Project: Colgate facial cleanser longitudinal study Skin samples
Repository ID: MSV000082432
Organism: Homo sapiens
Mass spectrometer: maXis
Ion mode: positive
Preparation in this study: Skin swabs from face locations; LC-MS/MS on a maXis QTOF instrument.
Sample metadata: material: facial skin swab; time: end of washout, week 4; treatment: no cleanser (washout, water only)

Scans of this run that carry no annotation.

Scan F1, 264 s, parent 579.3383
577.327 100
577.284 31
562.325 17
463.263 18
352.219 17
321.127 16
267.123 22
265.205 17
259.212 16
245.157 20
205.121 19
186.133 17
166.131 17
139.053 17

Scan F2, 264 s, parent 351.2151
351.211 100
349.193 24
315.197 15
315.162 16
285.195 13
267.173 16
261.228 11
251.159 12
233.112 13
227.139 13
198.109 18
154.097 12
111.079 13
97.068 12

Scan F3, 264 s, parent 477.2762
477.275 100
475.265 98
461.321 19
459.297 17
377.218 23
320.149 18
257.144 19
235.172 20
227.073 17
211.128 27
162.066 17
135.073 17
133.106 22
111.079 31

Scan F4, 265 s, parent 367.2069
367.206 100
365.227 31
365.191 55
365.152 20
365.129 21
347.244 34
321.168 22
297.152 27
291.197 26
251.129 20
151.113 19
121.100 66
109.099 20
84.021 32

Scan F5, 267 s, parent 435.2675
435.271 100
433.321 6
433.249 45
375.208 8
289.195 7
271.059 6
267.154 11
263.099 7
253.101 6
245.178 7
213.083 8
195.140 10
127.074 6
95.086 7

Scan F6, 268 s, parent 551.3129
551.307 92
549.378 49
549.311 100
549.251 32
392.200 28
335.178 22
290.220 44
251.129 46
249.100 24
235.128 26
227.121 36
225.108 42
171.084 22
165.054 21

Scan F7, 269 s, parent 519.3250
519.320 100
517.316 38
517.271 26
502.311 9
501.308 9
421.212 9
331.229 9
309.164 15
219.100 11
195.101 16
193.122 10
161.063 11
121.098 10
107.084 9

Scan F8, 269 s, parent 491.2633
489.263 100
433.256 36
396.203 35
373.174 36
352.098 37
335.174 50
321.199 43
259.143 38
251.143 35
233.149 46
227.134 44
173.120 41
156.076 34
125.093 40

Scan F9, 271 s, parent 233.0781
233.077 100
129.055 12

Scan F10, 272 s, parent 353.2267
353.225 100
351.212 73
308.209 10
291.191 12
287.100 12
275.181 10
251.139 15
243.184 14
199.098 11
187.118 12
173.130 10
167.108 14
84.056 15
76.042 15

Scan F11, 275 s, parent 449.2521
449.257 100
447.240 50
433.264 14
431.232 11
398.121 15
396.221 12
359.196 13
338.229 14
210.161 16
195.093 12
123.040 12
111.042 12
93.072 13
93.046 14

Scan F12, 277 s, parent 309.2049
309.201 100
307.186 29
292.203 33
291.192 58
274.089 23
251.167 44
215.170 20
215.144 20
179.105 44
166.097 20
165.120 22
161.098 22
159.120 19
111.044 22

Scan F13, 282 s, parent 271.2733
271.271 100
254.242 9
253.146 5
241.238 9
240.229 83
161.098 5
156.146 3
155.145 6
137.138 4
123.115 3
101.060 3
99.007 3
97.062 3
95.089 9

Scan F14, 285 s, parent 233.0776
231.251 100
215.146 97
208.992 41

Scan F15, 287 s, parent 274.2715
274.269 100
257.242 11
257.192 9
257.162 14
255.209 9
255.191 10
233.075 8
223.169 7
215.127 8
207.177 12
188.982 9
183.117 8
165.129 7
115.076 9

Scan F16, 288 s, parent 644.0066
644.005 100
641.343 29
627.349 25
451.296 15
399.215 15
335.217 35
295.152 18
260.162 15
228.134 17
201.085 20
181.092 15
171.139 15
143.118 18
101.074 20

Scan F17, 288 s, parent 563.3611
561.346 100
547.321 19
545.338 25
506.318 27
389.235 16
372.160 16
353.242 20
286.129 16
261.119 16
249.115 31
194.126 18
191.107 34
181.121 17
95.085 16

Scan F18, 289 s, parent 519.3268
519.323 100
517.316 26
483.300 7
445.213 7
333.157 7
331.217 5
313.121 5
291.188 7
178.134 5
158.124 5
137.093 5
128.074 6
123.078 6
99.047 6

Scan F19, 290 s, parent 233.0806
233.078 100
223.007 11
217.137 6
215.134 11
194.951 3
193.082 12
178.077 7
172.101 4
159.042 10

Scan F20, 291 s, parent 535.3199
535.318 100
533.370 17
533.296 43
393.213 12
351.192 10
335.178 12
293.170 15
291.153 9
273.149 10
249.138 13
241.139 9
184.071 13
165.090 10
151.071 13

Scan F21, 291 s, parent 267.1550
251.956 39
251.201 68
251.157 100
249.177 36
249.138 68
238.176 85
224.949 78
223.164 68
205.112 88
189.162 82
189.099 73
119.061 18

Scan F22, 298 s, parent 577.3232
575.354 100
575.316 88
561.365 56
475.249 42
461.252 69
405.250 43
349.168 66
347.165 46
315.188 49
292.206 45
268.166 45
265.106 49
223.137 46
189.113 58

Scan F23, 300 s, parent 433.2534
433.253 100
431.237 47
413.188 12
375.195 13
299.132 12
295.179 12
291.160 28
269.172 14
261.147 19
245.155 13
197.078 20
195.105 14
168.046 14
147.111 13

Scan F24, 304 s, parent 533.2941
533.290 100
531.343 8
531.293 8
515.312 5
477.274 7
476.298 4
475.280 6
417.231 5
327.192 4
307.150 6
293.214 4
275.122 5
251.125 5
237.120 5

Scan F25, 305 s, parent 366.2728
366.269 100
349.251 8
348.250 15
331.189 4
320.271 4
291.153 4
267.153 5
238.181 4
171.144 7
165.129 4
156.078 33
131.104 5
127.113 4
110.070 25

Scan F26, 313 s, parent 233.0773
233.081 100
217.139 14

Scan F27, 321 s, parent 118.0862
118.122 32
118.085 100
117.366 7

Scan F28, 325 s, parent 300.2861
282.276 100
281.200 44
281.177 36
264.280 34
260.237 42
245.226 34
228.038 39
219.135 48
205.199 41
183.007 47
175.087 34
163.142 35
95.088 49
81.073 47

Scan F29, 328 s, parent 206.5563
204.053 9
200.973 6
199.015 6
197.010 13
195.009 4
180.008 8
178.998 7
165.126 7
160.993 5
106.037 5
105.033 100

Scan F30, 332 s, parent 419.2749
419.273 100
417.317 5
417.258 14
417.216 9
417.093 4
377.315 4
355.246 5
210.968 5
184.120 4
178.092 4
165.085 5
159.098 6
151.110 6
119.088 9

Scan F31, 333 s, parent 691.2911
691.295 99
689.408 35
671.368 19
647.303 46
543.342 25
380.267 24
379.243 90
377.238 23
338.102 25
337.102 100
225.007 33
184.080 20
109.099 21
95.047 22

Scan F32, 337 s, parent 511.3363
511.337 100
509.308 11
455.290 9
287.116 7
265.144 9
265.010 10
239.181 8
239.128 7
226.156 8
174.102 8
165.091 9
159.115 8
153.094 7
99.046 9

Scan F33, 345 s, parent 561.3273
561.324 100
559.323 18
540.359 11
507.311 13
503.307 10
415.254 12
377.233 10
323.220 9
294.210 8
277.211 9
253.217 15
245.142 15
133.085 8
123.121 10

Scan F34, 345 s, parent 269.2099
267.155 36
252.199 30
251.202 100
233.188 54
187.066 34
180.147 42
168.148 36
167.141 36
163.108 36
158.194 45
121.103 28
119.082 28
99.084 32
95.091 36

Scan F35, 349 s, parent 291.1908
291.192 100
275.191 11
274.184 4
273.206 4
257.208 4
255.167 4
247.079 4
239.078 4
236.220 4
207.016 5
193.128 7
179.103 3
110.068 4
95.080 4

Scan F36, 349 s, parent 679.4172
679.416 100
677.372 18
515.308 3
491.323 11
410.231 4
365.127 4
355.150 7
351.136 4
338.109 4
337.114 4
249.150 4
222.163 3
216.131 3
155.116 4

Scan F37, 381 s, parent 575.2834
575.282 100
573.407 9
573.361 3
513.396 4
496.390 25
495.386 58
455.329 7
327.199 11
301.278 4
257.243 4
221.137 4
178.113 4
177.112 10
133.086 13

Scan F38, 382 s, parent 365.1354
365.134 100
363.313 9
363.249 89
349.292 31
327.268 7
318.218 6
263.202 5
245.231 9
195.124 6
166.134 5
134.088 5
107.086 5
95.083 6
85.068 7

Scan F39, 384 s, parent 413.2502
413.252 100
411.354 5
411.085 11
397.426 4
379.217 4
247.076 4
241.174 4
204.130 4
151.098 6
151.076 4
142.937 4
133.082 4
125.060 4
95.084 4

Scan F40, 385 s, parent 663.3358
663.338 100
661.449 42
661.396 10
660.414 8
583.433 25
544.394 9
543.400 11
367.205 10
365.137 10
327.207 9
239.148 8
221.135 11
207.149 9
133.088 14

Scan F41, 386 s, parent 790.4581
773.424 3
695.481 11
694.482 30
693.473 100

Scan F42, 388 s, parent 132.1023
132.103 100
114.055 13
87.100 10
86.098 38

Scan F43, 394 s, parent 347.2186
347.217 100
345.297 5
327.274 6
310.249 3
300.230 3
285.035 3
260.204 3
203.186 3
197.121 3
187.155 4
165.162 3
163.072 3
137.098 3
125.057 4

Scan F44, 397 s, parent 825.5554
825.552 100
823.577 1
822.597 3
821.601 2
503.245 2
502.245 4
501.248 12
479.265 1
399.307 1
133.083 1
117.095 1

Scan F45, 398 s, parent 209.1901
209.192 100
150.069 21

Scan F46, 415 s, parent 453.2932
453.292 100
451.316 14
442.301 10
377.209 11
351.704 10
351.197 9
271.260 9
232.137 10
199.092 9
188.100 16
135.099 9
133.086 28
99.112 9
89.061 10

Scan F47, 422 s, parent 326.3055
326.309 100
310.259 6
309.283 11
309.244 21
307.263 8
283.288 5
277.223 10
249.219 6
247.237 6
217.198 6
191.144 5
126.102 7
91.059 6
90.056 6

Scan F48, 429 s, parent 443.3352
443.336 100
441.365 2
441.318 4
331.194 2
307.268 3
279.240 2
277.219 2
245.057 2
240.238 2
201.164 2
191.117 3
187.111 3
173.140 2
95.084 2

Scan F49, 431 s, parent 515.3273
513.354 6
437.384 5
436.373 25
435.367 100
347.263 3
329.308 3
285.280 5
240.147 3
239.152 11
177.114 5
141.162 2
133.084 9
109.102 4
89.062 4

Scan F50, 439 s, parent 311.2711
311.272 56
280.247 31
279.241 100
277.214 10
265.223 9
261.235 22
243.223 8
155.113 6
143.072 7
123.122 9
113.102 17
99.086 7
97.104 10
95.087 20

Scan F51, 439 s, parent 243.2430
243.242 100
240.936 3
225.234 10
225.045 8
224.218 9
201.196 12
191.074 9
187.174 23
163.161 14
129.102 13
111.121 10
97.070 11
89.063 21

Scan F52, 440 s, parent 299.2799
299.277 50
281.270 4
271.245 31
255.253 6
238.241 15
237.237 100
220.226 4
219.228 33
217.211 5
136.132 5
135.127 12
123.124 4
121.109 15
95.092 9

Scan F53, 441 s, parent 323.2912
323.289 40
321.272 9
278.247 20
277.243 100
259.237 3
249.244 5
241.222 5
231.234 3
217.165 5
179.159 4
161.148 4
151.127 9
99.089 5
93.079 4

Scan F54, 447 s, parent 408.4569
408.456 4
393.433 2
392.429 25
391.425 100
285.338 2
196.168 3
195.165 19
177.151 4
133.115 6
89.080 4

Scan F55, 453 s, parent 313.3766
311.269 19
285.333 37
281.342 61
279.321 14
268.323 16
267.319 100
175.216 15
169.177 17
163.198 13
149.110 15
111.153 23
109.136 14
97.134 19
97.097 17

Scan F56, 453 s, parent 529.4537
529.451 100
527.548 8
372.268 6
361.448 7
348.374 7
341.382 6
289.312 7
279.332 6
195.204 22
175.204 6
175.170 8
161.185 6
134.144 6
133.132 8

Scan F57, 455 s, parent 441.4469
439.479 18
424.519 14
423.521 14
423.476 18
391.452 14
294.291 16
279.336 23
217.275 16
187.202 25
151.156 100
147.113 17
143.029 14
133.138 40
89.092 14

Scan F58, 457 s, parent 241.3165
199.252 27
185.234 26
167.211 44
149.192 22
135.174 100
129.148 31
127.166 29
125.148 20
121.153 73
111.125 20
109.148 58
107.131 71
97.102 61
95.125 67

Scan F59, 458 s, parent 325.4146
307.359 29
307.324 27
297.372 45
267.271 27
204.232 30
183.210 27
181.200 25
173.209 46
153.194 74
147.183 36
137.156 25
135.174 34
121.152 24
95.127 100

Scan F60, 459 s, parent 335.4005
335.400 100
333.382 8
333.306 6
311.321 4
305.380 6
278.275 4
277.333 5
241.299 7
237.290 9
221.244 6
198.241 4
177.162 9
171.208 5
169.104 4
